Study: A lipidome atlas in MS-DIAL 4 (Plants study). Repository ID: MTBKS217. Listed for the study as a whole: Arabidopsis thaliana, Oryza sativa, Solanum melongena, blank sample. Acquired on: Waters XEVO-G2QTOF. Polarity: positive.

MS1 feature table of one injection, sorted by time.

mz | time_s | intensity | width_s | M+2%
227.063 | 47 | 1.3e3 | 6 | -
171.149 | 47 | 1.3e3 | 8 | -
826.501 | 47 | 3.1e2 | 2 | -
199.173 | 47 | 4.7e2 | 2 | -
268.191 | 47 | 8.8e2 | 4 | -
129.105 | 47 | 6.1e2 | 6 | -
279.161 | 47 | 3.7e2 | 3 | -
158.150 | 47 | 3.1e2 | 4 | -
269.194 | 47 | 5.0e2 | 2 | -
434.336 | 47 | 4.2e2 | 2 | -
202.129 | 48 | 4.8e2 | 2 | -
213.148 | 48 | 3.9e2 | 1 | -
391.281 | 48 | 7.0e2 | 4 | -
139.050 | 48 | 3.0e2 | 2 | -
195.004 | 48 | 4.9e2 | 2 | -
118.084 | 48 | 4.1e2 | 2 | -
199.167 | 48 | 3.3e2 | 2 | -
144.983 | 49 | 4.7e2 | 8 | -
202.117 | 49 | 5.2e2 | 3 | -
114.093 | 49 | 2.9e2 | 1 | -
288.292 | 49 | 2.8e2 | 3 | -
170.131 | 49 | 1.2e3 | 2 | -
253.180 | 49 | 3.1e2 | 4 | -
415.319 | 49 | 6.8e2 | 2 | -
351.255 | 49 | 4.1e2 | 3 | -
434.330 | 49 | 3.1e2 | 8 | -
283.199 | 50 | 6.9e2 | 2 | -
218.152 | 50 | 6.9e2 | 2 | -
139.044 | 50 | 3.8e2 | 6 | -
451.358 | 50 | 2.8e2 | 1 | -
170.128 | 50 | 1.4e3 | 12 | -
144.981 | 50 | 4.5e2 | 1 | -
450.356 | 51 | 1.5e3 | 6 | -
433.329 | 51 | 1.1e3 | 3 | -
144.987 | 51 | 2.8e2 | 2 | -
182.986 | 51 | 1.0e3 | 3 | -
258.123 | 51 | 5.0e2 | 3 | -
195.120 | 51 | 4.0e2 | 2 | -
149.023 | 51 | 3.8e2 | 2 | -
199.000 | 51 | 3.6e2 | 2 | -
416.328 | 51 | 4.2e2 | 4 | -
118.085 | 52 | 1.2e3 | 1 | -
160.073 | 52 | 5.3e2 | 2 | -
144.978 | 52 | 4.6e2 | 3 | -
431.322 | 52 | 3.4e2 | 2 | -
228.195 | 52 | 3.2e2 | 8 | -
135.118 | 52 | 4.6e2 | 4 | -
415.211 | 52 | 4.5e2 | 3 | -
149.020 | 52 | 3.6e2 | 3 | -
225.193 | 52 | 3.2e2 | 4 | -
233.108 | 53 | 7.3e2 | 3 | -
199.169 | 53 | 4.9e2 | 6 | -
113.069 | 53 | 2.9e2 | 1 | -
191.179 | 53 | 6.7e2 | 7 | -
279.159 | 53 | 4.0e2 | 3 | -
149.931 | 53 | 1.4e3 | 32 | -
391.282 | 53 | 8.3e2 | 4 | -
415.320 | 54 | 8.7e2 | 4 | -
209.189 | 54 | 6.2e2 | 7 | -
187.137 | 54 | 3.1e2 | 3 | -
233.112 | 56 | 6.6e2 | 5 | -
111.090 | 56 | 3.2e2 | 5 | -
234.091 | 56 | 2.5e3 | 6 | -
181.121 | 56 | 1.9e3 | 7 | -
599.421 | 56 | 6.9e2 | 2 | -
392.278 | 56 | 4.3e2 | 2 | -
293.173 | 56 | 3.3e2 | 2 | -
135.116 | 56 | 4.1e2 | 3 | -
328.078 | 56 | 3.8e2 | 3 | -
210.191 | 56 | 3.3e2 | 2 | -
453.323 | 57 | 1.4e3 | 6 | -
315.191 | 57 | 3.2e2 | 4 | -
258.117 | 57 | 3.0e2 | 3 | -
435.301 | 57 | 2.9e2 | 2 | -
144.981 | 57 | 5.7e2 | 1 | -
826.485 | 57 | 3.7e2 | 3 | -
251.181 | 57 | 3.4e2 | 3 | -
233.103 | 57 | 3.3e2 | 2 | -
275.198 | 57 | 2.9e2 | 2 | -
294.209 | 58 | 7.9e2 | 4 | -
279.157 | 58 | 7.1e2 | 3 | -
129.102 | 58 | 7.4e2 | 7 | -
118.090 | 58 | 5.4e2 | 2 | -
431.301 | 58 | 3.8e2 | 3 | -
141.955 | 58 | 3.3e2 | 2 | -
221.117 | 58 | 3.0e2 | 3 | -
249.185 | 58 | 5.9e2 | 4 | -
155.969 | 58 | 4.9e2 | 1 | -
144.986 | 58 | 3.5e2 | 2 | -
215.017 | 59 | 4.3e2 | 2 | -
228.161 | 59 | 3.6e2 | 3 | -
327.078 | 59 | 1.9e3 | 7 | -
278.120 | 59 | 5.7e2 | 4 | -
171.149 | 59 | 1.1e3 | 11 | -
144.980 | 59 | 3.9e2 | 2 | -
824.491 | 59 | 3.4e2 | 1 | -
113.070 | 60 | 3.2e2 | 5 | -
454.310 | 60 | 2.8e2 | 2 | -
347.232 | 60 | 2.8e2 | 3 | -
197.000 | 60 | 1.9e3 | 15 | -
418.244 | 60 | 3.9e2 | 2 | -
351.258 | 61 | 4.1e2 | 2 | -
187.123 | 61 | 3.4e2 | 1 | -
155.974 | 61 | 7.7e2 | 16 | -
469.278 | 61 | 6.7e2 | 3 | -
144.984 | 61 | 3.7e2 | 2 | -
221.112 | 61 | 3.7e2 | 1 | -
128.105 | 61 | 3.3e2 | 1 | -
182.986 | 61 | 9.3e2 | 4 | -
156.110 | 61 | 4.2e2 | 2 | -
129.099 | 61 | 3.0e2 | 2 | -
228.196 | 61 | 5.5e2 | 2 | -
294.202 | 62 | 5.2e2 | 2 | -
228.203 | 62 | 3.6e2 | 4 | -
615.395 | 62 | 3.0e2 | 2 | -
190.955 | 62 | 1.2e3 | 7 | -
493.281 | 62 | 1.0e3 | 2 | -
325.238 | 62 | 9.5e2 | 3 | -
147.931 | 62 | 1.2e3 | 8 | -
163.131 | 62 | 3.5e2 | 6 | -
488.294 | 62 | 2.9e2 | 2 | -
155.968 | 62 | 5.6e2 | 1 | -
215.027 | 62 | 5.1e2 | 3 | -
307.225 | 62 | 3.1e2 | 2 | -
199.173 | 63 | 4.0e2 | 2 | -
172.953 | 63 | 2.8e2 | 2 | -
509.275 | 63 | 5.2e2 | 3 | -
279.153 | 63 | 2.9e2 | 2 | -
504.316 | 63 | 1.8e3 | 7 | -
391.280 | 63 | 7.9e2 | 6 | -
163.076 | 63 | 4.5e2 | 1 | -
351.254 | 64 | 1.1e3 | 4 | -
171.147 | 64 | 9.7e2 | 10 | -
151.098 | 64 | 6.1e2 | 2 | -
219.174 | 64 | 3.6e2 | 3 | -
233.191 | 64 | 3.6e2 | 3 | -
297.191 | 64 | 2.8e2 | 2 | -
350.176 | 64 | 3.8e2 | 6 | -
309.222 | 64 | 3.0e2 | 1 | -
505.314 | 65 | 5.5e2 | 3 | -
213.186 | 65 | 3.5e2 | 2 | -
203.109 | 65 | 2.9e2 | 2 | -
139.041 | 65 | 6.3e2 | 2 | -
307.216 | 66 | 4.5e2 | 4 | -
309.219 | 66 | 1.4e3 | 2 | -
172.157 | 66 | 3.4e2 | 2 | -
149.021 | 66 | 5.7e2 | 6 | -
215.023 | 66 | 4.0e2 | 3 | -
199.166 | 66 | 4.9e2 | 3 | -
350.169 | 66 | 3.3e2 | 3 | -
600.410 | 67 | 1.8e3 | 7 | -
190.959 | 67 | 1.3e3 | 4 | -
182.986 | 67 | 8.5e2 | 3 | -
327.243 | 67 | 4.3e2 | 3 | -
227.167 | 67 | 3.7e2 | 2 | -
235.172 | 67 | 3.5e2 | 3 | -
228.191 | 67 | 2.8e2 | 2 | -
279.159 | 67 | 6.0e2 | 3 | -
185.156 | 67 | 3.0e2 | 2 | -
392.277 | 68 | 5.6e2 | 2 | -
228.199 | 68 | 3.9e2 | 2 | -
408.258 | 68 | 3.7e2 | 3 | -
409.265 | 68 | 2.8e2 | 8 | -
215.028 | 68 | 3.6e2 | 3 | -
198.157 | 68 | 3.1e2 | 2 | -
297.196 | 68 | 6.0e2 | 1 | -
374.256 | 68 | 5.4e2 | 6 | -
114.092 | 68 | 4.6e2 | 2 | -
172.956 | 68 | 3.3e2 | 1 | -
226.217 | 69 | 2.8e2 | 4 | -
409.274 | 69 | 3.7e2 | 4 | -
293.212 | 70 | 6.9e2 | 5 | -
139.043 | 70 | 5.6e2 | 3 | -
277.220 | 70 | 4.6e2 | 4 | -
181.122 | 70 | 4.5e2 | 10 | -
198.096 | 70 | 2.9e2 | 5 | -
373.249 | 70 | 1.1e3 | 3 | -
278.158 | 70 | 3.8e2 | 5 | -
287.883 | 70 | 3.3e2 | 3 | -
235.100 | 70 | 3.0e2 | 5 | -
170.128 | 71 | 1.4e3 | 16 | -
269.244 | 71 | 4.1e2 | 4 | -
155.973 | 71 | 8.1e2 | 8 | -
453.298 | 71 | 6.2e2 | 4 | -
437.203 | 71 | 6.1e2 | 6 | -
828.504 | 71 | 4.0e2 | 5 | -
190.956 | 72 | 1.2e3 | 7 | -
236.107 | 72 | 1.0e3 | 6 | -
391.261 | 72 | 9.1e2 | 5 | -
436.193 | 72 | 9.3e2 | 5 | -
234.091 | 72 | 7.2e2 | 3 | -
277.215 | 72 | 5.7e2 | 6 | -
275.201 | 72 | 5.2e2 | 4 | -
264.100 | 72 | 5.0e2 | 5 | -
234.056 | 72 | 3.3e2 | 4 | -
199.172 | 73 | 7.1e2 | 6 | -
118.086 | 73 | 6.6e2 | 5 | -
215.010 | 74 | 2.8e2 | 10 | -
188.958 | 74 | 1.3e3 | 19 | -
431.305 | 74 | 6.5e2 | 6 | -
151.095 | 74 | 3.9e2 | 8 | -
694.403 | 75 | 8.8e2 | 10 | -
259.195 | 75 | 4.4e2 | 7 | -
228.197 | 75 | 3.3e2 | 11 | -
633.418 | 75 | 2.8e2 | 8 | -
810.489 | 76 | 1.1e3 | 8 | -
267.175 | 76 | 9.5e2 | 8 | -
335.259 | 78 | 5.8e2 | 9 | -
447.249 | 78 | 4.2e2 | 6 | -
251.127 | 79 | 1.4e3 | 9 | -
614.409 | 79 | 5.6e2 | 6 | -
797.440 | 81 | 2.3e3 | 6 | -
1049.077 | 81 | 1.2e3 | 6 | -
144.983 | 81 | 2.9e2 | 8 | -
1048.814 | 81 | 2.9e2 | 6 | -
1049.832 | 82 | 5.8e2 | 6 | -
454.377 | 82 | 3.2e2 | 7 | -
181.125 | 83 | 5.5e2 | 7 | -
271.231 | 83 | 3.6e2 | 6 | -
1052.820 | 83 | 3.2e2 | 7 | -
171.149 | 83 | 9.6e2 | 12 | -
391.279 | 83 | 9.2e2 | 9 | -
808.463 | 83 | 2.9e2 | 2 | -
418.336 | 83 | 2.3e3 | 9 | -
439.321 | 83 | 9.6e2 | 5 | -
615.406 | 83 | 7.0e2 | 6 | -
1049.805 | 83 | 5.5e2 | 2 | -
987.533 | 83 | 4.2e2 | 2 | -
111.092 | 83 | 4.0e2 | 14 | -
199.176 | 83 | 3.4e2 | 1 | -
619.418 | 83 | 3.4e2 | 9 | -
601.423 | 84 | 1.1e3 | 6 | -
190.956 | 84 | 1.0e3 | 4 | -
139.043 | 84 | 3.6e2 | 10 | -
198.163 | 84 | 3.0e2 | 1 | -
600.413 | 84 | 1.0e3 | 15 | -
215.025 | 84 | 5.2e2 | 3 | -
278.216 | 84 | 3.7e2 | 2 | -
139.047 | 84 | 3.7e2 | 9 | -
233.183 | 84 | 3.4e2 | 2 | -
188.960 | 84 | 8.6e2 | 2 | -
155.975 | 84 | 5.2e2 | 6 | -
277.215 | 85 | 1.8e3 | 6 | -
618.427 | 85 | 7.0e2 | 2 | -
644.232 | 85 | 6.0e2 | 1 | -
149.935 | 85 | 5.8e2 | 1 | -
227.164 | 85 | 3.5e2 | 3 | -
258.116 | 85 | 3.4e2 | 5 | -
644.244 | 85 | 5.7e2 | 2 | -
129.104 | 85 | 4.9e2 | 9 | -
233.195 | 85 | 3.3e2 | 1 | -
247.224 | 85 | 6.8e2 | 4 | -
476.271 | 85 | 5.4e2 | 2 | -
247.232 | 85 | 3.9e2 | 2 | -
114.090 | 85 | 3.7e2 | 4 | -
251.186 | 85 | 3.0e2 | 3 | -
297.204 | 85 | 2.9e2 | 1 | -
645.236 | 86 | 5.3e2 | 2 | -
275.222 | 86 | 3.5e2 | 2 | -
241.204 | 86 | 3.3e2 | 2 | -
642.234 | 86 | 6.8e2 | 3 | -
812.512 | 86 | 4.0e2 | 1 | -
255.233 | 86 | 3.2e2 | 2 | -
188.958 | 86 | 9.9e2 | 6 | -
149.025 | 86 | 6.5e2 | 2 | -
633.429 | 86 | 2.9e2 | 2 | -
156.112 | 86 | 2.8e2 | 3 | -
645.254 | 86 | 4.8e2 | 4 | -
439.310 | 86 | 2.8e2 | 2 | -
643.237 | 87 | 1.5e3 | 3 | -
300.288 | 87 | 3.3e2 | 2 | -
151.098 | 87 | 6.0e2 | 1 | -
379.179 | 88 | 1.4e3 | 5 | -
599.415 | 88 | 1.2e3 | 4 | -
601.425 | 88 | 1.1e3 | 3 | -
378.172 | 88 | 7.3e2 | 3 | -
618.419 | 88 | 6.7e2 | 3 | -
234.051 | 88 | 3.0e2 | 2 | -
1045.571 | 88 | 1.1e3 | 3 | -
295.225 | 88 | 6.0e2 | 9 | -
1045.317 | 88 | 1.9e3 | 5 | -
615.398 | 88 | 4.9e2 | 2 | -
812.504 | 88 | 4.0e2 | 1 | -
752.467 | 88 | 2.9e2 | 2 | -
415.319 | 88 | 1.6e3 | 6 | -
147.931 | 88 | 1.3e3 | 35 | -
1045.820 | 88 | 1.1e3 | 4 | -
601.417 | 88 | 8.5e2 | 4 | -
363.190 | 88 | 7.4e2 | 1 | -
1048.821 | 88 | 7.0e2 | 3 | -
1044.815 | 88 | 5.2e2 | 4 | -
383.270 | 88 | 4.5e2 | 3 | -
228.196 | 88 | 4.0e2 | 2 | -
433.129 | 88 | 3.8e2 | 4 | -
1045.070 | 89 | 1.5e3 | 5 | -
391.269 | 89 | 1.3e3 | 3 | -
155.976 | 89 | 6.0e2 | 3 | -
380.181 | 89 | 3.7e2 | 5 | -
828.503 | 89 | 3.2e2 | 2 | -
215.178 | 89 | 1.5e3 | 5 | -
307.227 | 89 | 1.0e3 | 5 | -
129.101 | 89 | 5.8e2 | 5 | -
356.287 | 89 | 4.4e2 | 4 | -
221.155 | 89 | 3.4e2 | 4 | -
227.201 | 90 | 4.8e2 | 3 | -
149.134 | 90 | 3.7e2 | 3 | -
812.522 | 90 | 3.6e2 | 4 | -
600.424 | 90 | 3.3e2 | 5 | -
251.182 | 91 | 4.8e2 | 2 | -
215.022 | 91 | 4.9e2 | 6 | -
261.241 | 91 | 2.8e2 | 3 | -
349.168 | 91 | 1.5e3 | 6 | -
149.023 | 91 | 1.0e3 | 4 | -
348.164 | 91 | 9.3e2 | 4 | -
423.307 | 91 | 4.8e2 | 5 | -
619.434 | 91 | 4.0e2 | 6 | -
383.287 | 91 | 3.0e2 | 5 | -
533.361 | 92 | 6.9e2 | 1 | -
618.425 | 92 | 5.9e2 | 4 | -
383.261 | 92 | 5.3e2 | 1 | -
585.398 | 92 | 5.0e2 | 1 | -
433.144 | 92 | 4.5e2 | 3 | -
251.187 | 92 | 4.5e2 | 1 | -
356.279 | 92 | 3.0e2 | 2 | -
190.958 | 92 | 1.3e3 | 22 | -
197.002 | 92 | 7.1e2 | 2 | -
279.162 | 92 | 5.0e2 | 2 | -
838.533 | 92 | 4.1e2 | 5 | -
114.091 | 92 | 3.5e2 | 4 | -
620.425 | 93 | 3.7e2 | 2 | -
348.159 | 93 | 6.3e2 | 2 | -
350.175 | 93 | 6.3e2 | 3 | -
234.056 | 93 | 3.7e2 | 5 | -
602.429 | 93 | 7.1e2 | 5 | -
182.989 | 93 | 5.0e2 | 2 | -
812.510 | 93 | 3.5e2 | 2 | -
521.336 | 93 | 2.4e3 | 4 | -
197.000 | 93 | 1.3e3 | 16 | -
810.507 | 93 | 4.7e2 | 2 | -
307.202 | 93 | 3.3e2 | 3 | -
391.281 | 94 | 9.9e2 | 6 | -
538.303 | 94 | 5.9e2 | 5 | -
305.253 | 94 | 4.1e2 | 2 | -
170.130 | 94 | 1.5e3 | 14 | -
585.431 | 94 | 5.0e2 | 2 | -
533.355 | 94 | 9.4e2 | 2 | -
449.264 | 94 | 8.4e2 | 3 | -
466.294 | 94 | 5.2e2 | 2 | -
139.044 | 94 | 4.9e2 | 6 | -
219.173 | 94 | 4.5e2 | 2 | -
118.087 | 94 | 4.1e2 | 4 | -
151.093 | 94 | 4.0e2 | 1 | -
337.274 | 94 | 1.1e3 | 3 | -
522.344 | 94 | 5.7e2 | 3 | -
616.413 | 94 | 5.2e2 | 1 | -
234.051 | 94 | 4.0e2 | 1 | -
431.257 | 94 | 3.8e2 | 2 | -
353.268 | 95 | 1.9e3 | 4 | -
537.303 | 95 | 1.8e3 | 3 | -
199.170 | 95 | 8.0e2 | 3 | -
228.199 | 95 | 5.4e2 | 3 | -
171.134 | 95 | 3.9e2 | 4 | -
633.416 | 95 | 3.1e2 | 5 | -
383.278 | 95 | 3.1e2 | 2 | -
515.316 | 95 | 3.4e2 | 4 | -
423.306 | 95 | 2.9e2 | 2 | -
181.121 | 95 | 5.8e2 | 1 | -
812.521 | 95 | 3.3e2 | 3 | -
151.098 | 95 | 3.0e2 | 1 | -
114.091 | 95 | 2.9e2 | 4 | -
792.485 | 96 | 7.1e2 | 6 | -
255.230 | 96 | 3.9e2 | 2 | -
797.443 | 96 | 3.8e2 | 2 | -
601.426 | 96 | 2.0e3 | 8 | -
149.024 | 96 | 8.6e2 | 11 | -
585.419 | 96 | 8.1e2 | 5 | -
590.426 | 96 | 3.9e2 | 3 | -
478.290 | 96 | 1.2e3 | 4 | -
149.931 | 96 | 1.2e3 | 14 | -
794.501 | 96 | 7.3e2 | 3 | -
811.504 | 96 | 4.5e2 | 1 | -
537.306 | 97 | 1.4e3 | 1 | -
181.124 | 97 | 7.9e2 | 3 | -
533.348 | 97 | 6.9e2 | 2 | -
759.445 | 97 | 3.6e2 | 1 | -
415.322 | 97 | 3.0e2 | 4 | -
399.323 | 97 | 1.7e3 | 4 | -
792.498 | 97 | 5.9e2 | 4 | -
111.092 | 97 | 3.4e2 | 3 | -
658.410 | 97 | 9.7e2 | 5 | -
285.244 | 97 | 5.2e2 | 1 | -
663.369 | 97 | 4.4e2 | 2 | -
546.393 | 97 | 4.1e2 | 3 | -
815.456 | 97 | 3.0e2 | 2 | -
597.393 | 97 | 2.8e2 | 1 | -
810.496 | 97 | 7.0e2 | 5 | -
241.207 | 97 | 4.6e2 | 1 | -
479.291 | 97 | 4.2e2 | 1 | -
273.095 | 97 | 4.2e2 | 3 | -
679.452 | 97 | 3.0e2 | 2 | -
